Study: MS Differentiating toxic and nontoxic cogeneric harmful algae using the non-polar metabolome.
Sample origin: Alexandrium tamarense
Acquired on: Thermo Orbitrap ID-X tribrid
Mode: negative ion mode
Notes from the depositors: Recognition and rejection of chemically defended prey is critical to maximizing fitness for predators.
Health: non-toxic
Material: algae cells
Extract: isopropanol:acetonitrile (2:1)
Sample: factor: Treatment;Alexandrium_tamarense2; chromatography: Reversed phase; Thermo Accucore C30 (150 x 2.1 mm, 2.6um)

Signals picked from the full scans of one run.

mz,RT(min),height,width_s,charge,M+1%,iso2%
743.487,3.92,1.4e7,4,1,44,9
632.489,3.92,1.2e7,4,1,41,9
749.480,3.92,3.2e6,4,1,43,14
795.527,3.93,3.6e6,5,1,48,13
616.461,3.94,2.3e7,5,1,37,6
1013.514,3.94,1.8e6,5,1,73,26
815.531,3.96,4.3e7,4,1,52,15
1009.611,3.96,2.4e6,4,1,64,22
745.503,3.97,1.8e6,9,1,47,-
642.477,3.99,1.2e7,5,1,40,7
796.558,3.99,6.6e6,5,1,47,11
967.508,3.99,4.6e6,5,1,68,18
469.438,3.99,3.8e7,4,1,30,5
893.877,3.99,6.6e6,4,1,60,17
821.542,4.00,4.6e6,4,1,55,17
909.580,4.00,1.2e6,4,1,56,17
630.477,4.01,1.1e7,3,1,37,4
649.449,4.01,2.4e6,3,1,38,10
841.547,4.01,2.0e6,4,1,50,18
985.519,4.01,1.5e6,4,1,71,19
844.595,4.02,1.2e7,8,1,50,-
656.493,4.03,1.5e7,4,1,42,8
771.527,4.03,2.2e6,4,1,54,12
821.590,4.04,6.2e6,5,1,53,13
741.516,4.04,1.2e6,7,1,44,40
935.595,4.05,4.1e6,4,1,55,18
793.514,4.07,1.7e8,6,1,46,12
1588.037,4.07,3.0e6,4,1,88,42
796.513,4.07,2.8e6,6,1,18,6
549.527,4.10,2.3e6,5,-,-,-
579.535,4.10,2.0e6,5,1,39,10
682.508,4.10,2.0e6,5,1,50,10
955.508,4.10,1.2e6,4,1,83,29
701.500,4.10,3.8e6,4,1,46,10
731.489,4.11,1.0e7,4,1,54,20
527.412,4.11,3.7e6,5,1,40,6
1417.982,4.11,1.8e6,3,1,108,58
775.497,4.12,5.5e6,4,1,49,13
714.532,4.12,1.5e6,4,1,47,11
632.489,4.13,1.3e7,4,1,40,8
586.484,4.13,1.3e6,4,1,23,11
774.500,4.13,1.2e6,4,-,-,-
819.530,4.15,1.9e7,4,1,48,25
822.537,4.16,2.9e7,4,1,50,12
802.605,4.21,1.0e7,4,1,49,14
469.438,4.21,1.2e6,6,1,30,-
745.503,4.22,4.5e6,4,1,45,10
690.531,4.22,5.3e6,4,1,38,10
810.574,4.22,2.3e6,4,1,45,15
701.480,4.22,1.7e6,4,1,38,8
610.460,4.22,1.2e6,4,1,46,34
620.489,4.23,2.7e7,4,1,40,9
574.484,4.23,3.1e6,4,1,36,7
688.477,4.23,1.7e6,4,1,41,9
727.516,4.23,1.4e6,4,1,49,11
527.412,4.24,2.2e6,6,1,38,6
707.489,4.25,9.9e6,4,1,52,11
675.465,4.25,2.1e6,6,1,42,12
865.530,4.26,1.9e6,3,1,51,16
750.500,4.26,1.7e6,6,-,-,-
1369.981,4.26,1.3e6,4,1,107,40
797.542,4.27,3.5e7,4,1,50,14
751.496,4.28,7.0e6,6,1,49,12
589.450,4.28,2.5e6,4,1,38,6
630.477,4.28,2.1e6,4,1,31,4
854.564,4.29,3.6e6,4,1,48,14
997.647,4.30,4.9e6,5,1,61,20
688.492,4.30,3.0e6,4,1,40,9
670.508,4.32,7.1e7,5,1,43,9
649.552,4.33,1.8e6,7,1,52,13
646.505,4.34,6.1e6,4,1,40,9
529.427,4.34,1.9e6,7,1,37,-
1383.016,4.34,1.3e6,3,1,97,47
800.516,4.36,2.4e6,6,-,-,-
675.568,4.36,1.2e6,4,1,40,16
801.512,4.37,9.8e6,6,1,52,15
757.505,4.38,4.9e7,4,1,52,14
1470.013,4.38,6.9e6,4,1,107,54
696.524,4.38,4.8e6,5,1,43,10
747.476,4.38,1.5e6,4,-,-,-
740.547,4.40,1.3e6,4,1,57,15
634.505,4.42,2.4e8,4,1,43,9
588.499,4.42,2.6e7,4,1,39,8
702.492,4.42,6.7e6,4,1,44,12
651.464,4.42,2.7e6,4,1,41,9
1224.013,4.43,4.5e6,4,1,81,32
640.515,4.45,2.0e6,4,1,40,7
847.558,4.45,7.4e6,6,1,51,15
985.519,4.45,2.1e6,5,1,69,17
748.482,4.46,6.0e6,7,1,45,11
1337.026,4.47,1.6e6,4,1,96,42
624.476,4.48,4.4e7,3,1,42,32
651.495,4.48,6.2e6,4,1,36,9
1363.042,4.48,4.2e6,4,1,87,41
798.538,4.48,1.4e6,5,1,45,13
773.534,4.49,2.5e7,4,1,49,11
747.518,4.49,8.3e6,5,1,44,8
873.574,4.49,2.3e6,5,1,51,15
703.563,4.50,1.2e6,5,1,48,11
586.505,4.51,1.3e6,4,1,33,-
